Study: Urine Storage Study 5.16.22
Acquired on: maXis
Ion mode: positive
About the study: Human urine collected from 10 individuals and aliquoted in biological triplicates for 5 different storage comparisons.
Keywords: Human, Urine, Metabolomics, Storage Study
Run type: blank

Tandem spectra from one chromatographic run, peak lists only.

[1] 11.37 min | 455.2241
m/z: 179.0676, y: 100
m/z: 209.0787, y: 73
m/z: 251.0858, y: 73
m/z: 181.0829, y: 64
m/z: 267.1234, y: 62
m/z: 191.0694, y: 61
m/z: 197.0729, y: 45
m/z: 221.1145, y: 43
m/z: 197.1219, y: 42
m/z: 137.0553, y: 39
m/z: 183.0602, y: 38
m/z: 177.0858, y: 38
m/z: 121.0644, y: 37
m/z: 455.2227, y: 36
m/z: 193.0836, y: 36

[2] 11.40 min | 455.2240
m/z: 123.0395, y: 100
m/z: 209.0780, y: 79
m/z: 179.0682, y: 57
m/z: 453.2112, y: 47
m/z: 323.1508, y: 46
m/z: 325.1606, y: 45
m/z: 137.0588, y: 39
m/z: 249.1051, y: 38
m/z: 195.0980, y: 34
m/z: 253.1029, y: 33
m/z: 219.0984, y: 31
m/z: 287.0891, y: 31
m/z: 237.1107, y: 30
m/z: 193.0809, y: 30

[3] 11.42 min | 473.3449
m/z: 473.3433, y: 100
m/z: 123.0408, y: 13
m/z: 197.0796, y: 11
m/z: 181.0833, y: 6
m/z: 471.3218, y: 6
m/z: 137.0552, y: 6
m/z: 207.0971, y: 5
m/z: 239.0805, y: 5
m/z: 183.0647, y: 5

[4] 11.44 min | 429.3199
m/z: 429.3193, y: 100
m/z: 197.0799, y: 10
m/z: 123.0420, y: 7
m/z: 209.0816, y: 6
m/z: 251.1260, y: 5
m/z: 195.0989, y: 5
m/z: 211.0967, y: 5
m/z: 427.2419, y: 5

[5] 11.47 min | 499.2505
m/z: 123.0405, y: 100
m/z: 197.0769, y: 87
m/z: 309.1693, y: 63
m/z: 177.0925, y: 60
m/z: 255.1202, y: 58
m/z: 267.1147, y: 55
m/z: 251.1277, y: 52
m/z: 497.2733, y: 52
m/z: 499.2524, y: 50
m/z: 193.0831, y: 50
m/z: 137.0564, y: 47
m/z: 209.0744, y: 46
m/z: 293.1370, y: 46
m/z: 179.1041, y: 46
m/z: 195.1015, y: 44
m/z: 309.1308, y: 43
m/z: 163.0722, y: 41
m/z: 235.1310, y: 36
m/z: 237.1127, y: 35
m/z: 497.2378, y: 34

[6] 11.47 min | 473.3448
m/z: 473.3448, y: 100
m/z: 255.1199, y: 9
m/z: 471.3342, y: 7
m/z: 137.0548, y: 7
m/z: 123.0402, y: 7
m/z: 211.0912, y: 6

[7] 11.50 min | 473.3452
m/z: 473.3453, y: 100
m/z: 123.0404, y: 11
m/z: 209.0800, y: 11
m/z: 197.0763, y: 8
m/z: 267.1182, y: 5
m/z: 237.1073, y: 4

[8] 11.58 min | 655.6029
m/z: 655.6016, y: 100
m/z: 123.0411, y: 6
m/z: 237.1145, y: 4
m/z: 209.0793, y: 3
m/z: 211.0889, y: 3
m/z: 223.0922, y: 3
m/z: 653.3458, y: 3
m/z: 295.1516, y: 3
m/z: 137.0562, y: 2
m/z: 253.1012, y: 2
m/z: 163.0734, y: 2
m/z: 181.0811, y: 2
m/z: 337.1654, y: 2
m/z: 293.1641, y: 2
m/z: 397.1761, y: 2
m/z: 197.0748, y: 2

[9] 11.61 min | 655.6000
m/z: 655.6000, y: 100
m/z: 123.0394, y: 6
m/z: 653.5862, y: 4
m/z: 209.0805, y: 3
m/z: 195.0963, y: 3
m/z: 311.1512, y: 3
m/z: 181.0831, y: 3
m/z: 253.1058, y: 3
m/z: 211.0967, y: 3
m/z: 193.0827, y: 2
m/z: 137.0586, y: 2

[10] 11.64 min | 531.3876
m/z: 531.3870, y: 100
m/z: 197.0800, y: 8
m/z: 211.0921, y: 7
m/z: 209.0768, y: 5
m/z: 271.1185, y: 4
m/z: 529.4641, y: 4
m/z: 123.0397, y: 4
m/z: 198.0817, y: 4
m/z: 369.1883, y: 3
m/z: 137.0577, y: 3
m/z: 179.0663, y: 3
m/z: 311.1461, y: 3
m/z: 339.1746, y: 3

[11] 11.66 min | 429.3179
m/z: 429.3175, y: 100
m/z: 181.0815, y: 7
m/z: 209.0791, y: 6
m/z: 137.0550, y: 5
m/z: 123.0408, y: 4
m/z: 195.1012, y: 4

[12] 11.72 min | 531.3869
m/z: 531.3878, y: 100
m/z: 255.1183, y: 7
m/z: 529.4270, y: 6
m/z: 529.3758, y: 5
m/z: 123.0432, y: 5
m/z: 181.0842, y: 5
m/z: 197.0753, y: 5
m/z: 137.0586, y: 4
m/z: 311.1475, y: 4
m/z: 195.1008, y: 4
m/z: 253.1030, y: 3
m/z: 179.0656, y: 3

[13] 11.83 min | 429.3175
m/z: 429.3201, y: 100
m/z: 123.0401, y: 12
m/z: 209.0800, y: 9
m/z: 427.3018, y: 7
m/z: 237.1060, y: 5
m/z: 279.1607, y: 5

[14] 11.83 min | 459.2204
m/z: 457.3500, y: 100
m/z: 197.0780, y: 11
m/z: 179.0650, y: 6
m/z: 123.0392, y: 5
m/z: 137.0583, y: 5
m/z: 255.1219, y: 5
m/z: 261.1350, y: 5
m/z: 195.0977, y: 5

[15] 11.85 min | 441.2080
m/z: 123.0414, y: 100
m/z: 181.0850, y: 62
m/z: 237.1095, y: 57
m/z: 193.0836, y: 39
m/z: 255.1233, y: 31
m/z: 195.0986, y: 31
m/z: 197.0815, y: 30
m/z: 209.0732, y: 30
m/z: 439.2279, y: 30
m/z: 121.0596, y: 23
m/z: 295.1456, y: 23
m/z: 251.1243, y: 22

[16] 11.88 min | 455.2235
m/z: 123.0426, y: 100
m/z: 267.1222, y: 79
m/z: 251.1272, y: 71
m/z: 237.1091, y: 63
m/z: 253.1039, y: 59
m/z: 197.0767, y: 53
m/z: 181.0856, y: 45
m/z: 179.0663, y: 40
m/z: 209.0759, y: 39
m/z: 268.1183, y: 36
m/z: 179.1056, y: 35
m/z: 235.1270, y: 35
m/z: 323.1467, y: 30

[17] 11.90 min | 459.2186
m/z: 457.3487, y: 100
m/z: 123.0404, y: 17
m/z: 197.0788, y: 12
m/z: 179.0663, y: 7
m/z: 271.1155, y: 7
m/z: 255.1221, y: 6
m/z: 132.9842, y: 5

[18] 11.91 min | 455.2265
m/z: 209.0764, y: 100
m/z: 453.2139, y: 49
m/z: 123.0407, y: 48
m/z: 221.0782, y: 42
m/z: 237.1114, y: 41
m/z: 251.1264, y: 39
m/z: 221.1141, y: 39
m/z: 197.0759, y: 34
m/z: 137.0527, y: 33
m/z: 267.1271, y: 33
m/z: 313.1309, y: 31
m/z: 177.0890, y: 30
m/z: 179.1033, y: 30
m/z: 311.1452, y: 30
m/z: 179.0666, y: 29
m/z: 165.0512, y: 28

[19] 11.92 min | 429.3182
m/z: 429.3186, y: 100
m/z: 209.0792, y: 14
m/z: 427.2346, y: 8
m/z: 237.1094, y: 5

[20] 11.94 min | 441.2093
m/z: 123.0400, y: 100
m/z: 137.0565, y: 84
m/z: 121.0621, y: 83
m/z: 197.0810, y: 68
m/z: 209.0774, y: 60
m/z: 439.2326, y: 53
m/z: 295.1483, y: 51
m/z: 193.0830, y: 46
m/z: 124.0442, y: 42
m/z: 237.1090, y: 37
m/z: 181.0822, y: 37
m/z: 179.0697, y: 32
m/z: 369.2009, y: 32
m/z: 251.0859, y: 31

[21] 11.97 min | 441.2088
m/z: 209.0786, y: 100
m/z: 439.2373, y: 98
m/z: 123.0410, y: 64
m/z: 181.0833, y: 64
m/z: 137.0552, y: 60
m/z: 255.1188, y: 57
m/z: 179.0685, y: 53
m/z: 183.0620, y: 47
m/z: 197.0799, y: 40
m/z: 195.1003, y: 39
m/z: 267.1166, y: 38
m/z: 237.1115, y: 36
m/z: 211.0905, y: 33
m/z: 283.1129, y: 31
m/z: 293.1699, y: 30
m/z: 121.0601, y: 30
m/z: 164.0781, y: 30
m/z: 179.1082, y: 30
m/z: 441.2035, y: 28
m/z: 193.0836, y: 28
m/z: 223.1330, y: 28
m/z: 367.1674, y: 27

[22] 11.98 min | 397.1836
m/z: 123.0414, y: 100
m/z: 197.0796, y: 68
m/z: 193.0840, y: 56
m/z: 209.0798, y: 53
m/z: 237.1114, y: 49
m/z: 183.0566, y: 44
m/z: 121.0665, y: 44
m/z: 267.1216, y: 41
m/z: 195.0990, y: 40
m/z: 163.0731, y: 36
m/z: 395.1726, y: 35
m/z: 269.1397, y: 35
m/z: 395.1318, y: 35
m/z: 112.0108, y: 33
m/z: 395.2374, y: 33

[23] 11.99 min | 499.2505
m/z: 123.0410, y: 100
m/z: 181.0858, y: 68
m/z: 195.0983, y: 58
m/z: 295.1519, y: 55
m/z: 165.0508, y: 51
m/z: 121.0613, y: 48
m/z: 235.1353, y: 47
m/z: 497.2326, y: 46
m/z: 311.1489, y: 44
m/z: 193.0817, y: 43
m/z: 223.0898, y: 42
m/z: 237.1182, y: 42
m/z: 209.0795, y: 40
m/z: 122.0319, y: 37
m/z: 497.2693, y: 35
m/z: 369.1835, y: 34
m/z: 191.0689, y: 32
m/z: 363.1766, y: 32

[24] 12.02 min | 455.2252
m/z: 209.0782, y: 100
m/z: 267.1203, y: 78
m/z: 123.0400, y: 77
m/z: 193.0814, y: 62
m/z: 223.0904, y: 51
m/z: 453.2577, y: 48
m/z: 179.1043, y: 44
m/z: 195.1007, y: 42
m/z: 455.2211, y: 40
m/z: 197.0828, y: 38
m/z: 453.2230, y: 38
m/z: 111.0797, y: 36
m/z: 163.0725, y: 35
m/z: 253.0972, y: 34
m/z: 309.1291, y: 34
m/z: 249.1080, y: 33

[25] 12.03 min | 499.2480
m/z: 123.0405, y: 100
m/z: 181.0856, y: 82
m/z: 237.1084, y: 69
m/z: 195.0983, y: 61
m/z: 193.0852, y: 56
m/z: 497.2740, y: 53
m/z: 179.1049, y: 52
m/z: 223.0932, y: 51
m/z: 121.0610, y: 51
m/z: 137.0571, y: 51
m/z: 235.1269, y: 50
m/z: 295.1519, y: 46
m/z: 499.2503, y: 44
m/z: 221.1128, y: 43
m/z: 209.0784, y: 41
m/z: 179.0649, y: 40
m/z: 323.1482, y: 40
m/z: 165.0553, y: 39
m/z: 309.1285, y: 37
m/z: 221.0793, y: 36
m/z: 249.1062, y: 36
m/z: 207.0997, y: 34

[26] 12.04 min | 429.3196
m/z: 429.3199, y: 100
m/z: 197.0818, y: 7
m/z: 179.1054, y: 7
m/z: 90.9767, y: 6
m/z: 267.1175, y: 6
m/z: 209.0789, y: 4
m/z: 427.2014, y: 4
m/z: 427.2339, y: 4
